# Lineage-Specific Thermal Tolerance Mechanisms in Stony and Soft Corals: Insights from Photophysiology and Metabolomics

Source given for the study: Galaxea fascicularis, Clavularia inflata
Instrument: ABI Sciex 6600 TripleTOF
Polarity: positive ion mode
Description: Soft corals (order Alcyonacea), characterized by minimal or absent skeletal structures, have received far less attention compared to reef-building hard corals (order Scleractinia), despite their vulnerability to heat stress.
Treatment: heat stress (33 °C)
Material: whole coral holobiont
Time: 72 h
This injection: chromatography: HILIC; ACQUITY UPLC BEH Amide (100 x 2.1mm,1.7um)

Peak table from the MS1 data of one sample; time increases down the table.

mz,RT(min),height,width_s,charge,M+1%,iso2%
154.084,6.07,1.7e6,13,-,-,-
189.113,6.07,1.4e6,10,-,-,-
165.077,6.07,1.2e6,11,-,-,-
226.108,6.07,1.0e6,10,-,-,-
192.088,6.07,9.4e5,11,-,-,-
126.022,6.07,8.1e5,10,-,-,-
184.097,6.08,7.0e6,3,-,-,-
142.086,6.08,4.8e6,3,-,-,-
162.103,6.08,1.6e6,5,-,-,-
156.102,6.08,1.6e6,3,-,-,-
178.109,6.08,1.5e6,10,-,-,-
129.055,6.08,1.5e6,3,-,-,-
158.081,6.08,1.3e6,5,-,-,-
161.094,6.08,8.8e5,11,-,-,-
196.097,6.09,2.7e6,4,-,-,-
206.139,6.09,2.4e6,3,-,-,-
317.134,6.09,2.1e6,3,-,-,-
258.131,6.09,1.7e6,3,-,-,-
159.066,6.09,1.2e6,5,-,-,-
104.071,6.10,5.0e6,3,-,-,-
246.071,6.10,3.5e6,3,-,-,-
86.060,6.10,2.6e6,19,-,-,-
262.981,6.10,2.5e6,17,-,-,-
304.175,6.10,1.5e6,3,-,-,-
172.133,6.10,9.3e5,5,-,-,-
223.019,6.11,2.9e6,3,-,-,-
182.079,6.12,6.5e6,7,1,12,-
329.007,6.12,3.9e6,17,-,-,-
245.001,6.12,2.7e6,3,-,-,-
132.077,6.12,1.5e6,6,-,-,-
214.105,6.12,1.5e6,8,-,-,-
390.957,6.12,1.0e6,3,-,-,-
284.993,6.12,8.3e5,3,-,-,-
184.133,6.13,4.1e6,4,-,-,-
1188.597,6.13,2.0e6,8,-,-,-
352.968,6.13,1.1e6,38,-,-,-
241.155,6.14,1.2e7,4,1,11,-
168.946,6.14,1.2e7,9,-,-,-
1016.659,6.14,4.8e6,8,-,-,-
314.903,6.14,3.6e6,9,-,-,-
358.893,6.14,2.1e6,8,-,-,-
1122.626,6.14,1.9e6,7,-,-,-
420.867,6.14,1.7e6,8,-,-,-
879.719,6.14,1.6e6,7,-,-,-
910.720,6.14,1.6e6,3,-,-,-
754.249,6.14,8.3e5,8,-,-,-
976.667,6.16,1.2e7,7,1,13,-
742.756,6.16,3.6e6,8,-,-,-
901.702,6.16,3.4e6,7,1,21,-
815.748,6.16,3.0e6,7,-,-,-
344.985,6.16,2.9e6,11,-,-,-
1102.629,6.16,2.5e6,8,-,-,-
804.760,6.16,2.2e6,8,-,-,-
921.712,6.16,2.2e6,7,-,-,-
762.766,6.16,2.1e6,7,-,-,-
941.720,6.16,1.9e6,7,-,-,-
838.226,6.16,1.9e6,7,-,-,-
844.724,6.16,1.7e6,7,-,-,-
849.222,6.16,1.6e6,6,2,51,-
73.197,6.16,1.6e6,8,-,-,-
785.238,6.16,1.5e6,8,-,-,-
530.829,6.16,1.4e6,7,-,-,-
889.746,6.16,1.3e6,7,-,-,-
87.977,6.16,1.3e6,7,-,-,-
647.782,6.16,1.2e6,8,-,-,-
718.796,6.16,1.1e6,5,-,-,-
554.815,6.16,9.6e5,8,-,-,-
1078.681,6.16,8.7e5,7,-,-,-
678.771,6.17,1.2e7,7,1,11,-
837.724,6.17,9.2e6,6,1,10,-
817.721,6.17,8.7e6,7,1,18,-
822.741,6.17,7.2e6,7,-,-,-
826.739,6.17,6.9e6,7,1,10,-
780.770,6.17,6.7e6,5,1,72,27
594.802,6.17,5.7e6,6,-,-,-
753.747,6.17,5.3e6,6,-,-,-
943.688,6.17,5.2e6,7,1,16,-
1029.649,6.17,4.3e6,3,-,-,-
912.693,6.17,4.2e6,7,-,-,-
890.705,6.17,4.2e6,8,1,20,-
1018.659,6.17,3.3e6,6,-,-,-
581.832,6.17,3.0e6,3,-,-,-
700.767,6.17,2.9e6,7,-,-,-
659.277,6.17,2.5e6,7,-,-,-
679.273,6.17,2.4e6,6,2,53,-
955.688,6.17,2.3e6,7,1,35,-
583.811,6.17,2.0e6,5,-,-,-
689.774,6.17,1.9e6,7,-,-,-
411.010,6.17,1.9e6,12,-,-,-
825.740,6.17,1.5e6,3,-,-,-
1090.647,6.17,1.5e6,4,-,-,-
1005.691,6.17,1.4e6,6,-,-,-
807.230,6.17,1.4e6,6,-,-,-
1036.691,6.17,1.3e6,7,-,-,-
595.304,6.17,1.1e6,4,-,-,-
1030.151,6.17,1.0e6,6,-,-,-
913.195,6.17,9.2e5,7,-,-,-
1144.630,6.17,8.9e5,4,-,-,-
716.817,6.18,1.2e7,5,1,11,-
774.858,6.18,1.2e7,4,1,15,-
